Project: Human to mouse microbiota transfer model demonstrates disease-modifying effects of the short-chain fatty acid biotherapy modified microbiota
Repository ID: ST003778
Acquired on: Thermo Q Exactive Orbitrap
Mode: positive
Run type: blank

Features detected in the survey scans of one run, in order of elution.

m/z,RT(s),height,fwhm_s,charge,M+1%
116.0821,714,1.7e5,46,-,-
184.0610,714,1.3e5,44,-,-
238.1439,714,1.1e5,13,-,-
352.7554,714,1.3e5,6,-,-
246.1341,714,1.2e5,15,-,-
86.0601,714,1.1e5,96,-,-
238.1915,714,1.1e5,18,-,-
142.1228,714,1.0e5,8,-,-
217.0981,714,9.2e4,9,-,-
114.0664,714,8.8e4,15,-,-
199.1060,715,2.2e5,12,-,-
168.1580,715,1.2e5,5,-,-
1074.7430,715,1.2e5,7,-,-
147.9839,715,1.1e5,27,-,-
307.2134,715,1.1e5,9,-,-
345.1199,715,1.1e5,16,-,-
138.0916,715,8.8e4,6,-,-
413.8607,716,2.0e5,16,-,-
990.7565,716,1.5e5,12,-,-
831.8117,716,1.3e5,26,-,-
1021.7598,717,1.9e5,17,-,-
129.1026,717,1.7e5,34,-,-
129.0661,717,1.6e5,26,-,-
313.1762,717,1.3e5,7,-,-
372.2499,717,1.2e5,61,-,-
182.1029,717,8.6e4,17,-,-
300.7065,718,2.0e5,7,-,-
132.1549,718,2.0e5,10,-,-
297.9219,718,1.2e5,8,-,-
1147.7357,718,1.2e5,8,-,-
99.0553,718,8.5e4,9,-,-
212.1122,719,3.0e5,19,-,-
215.1144,720,1.5e5,169,-,-
559.8574,720,1.3e5,17,-,-
658.7744,720,1.0e5,6,-,-
906.7773,721,2.1e5,41,-,-
212.1229,721,2.0e5,9,-,-
862.8126,721,1.9e5,106,-,-
132.0762,721,1.7e5,27,-,-
789.8212,721,1.6e5,44,-,-
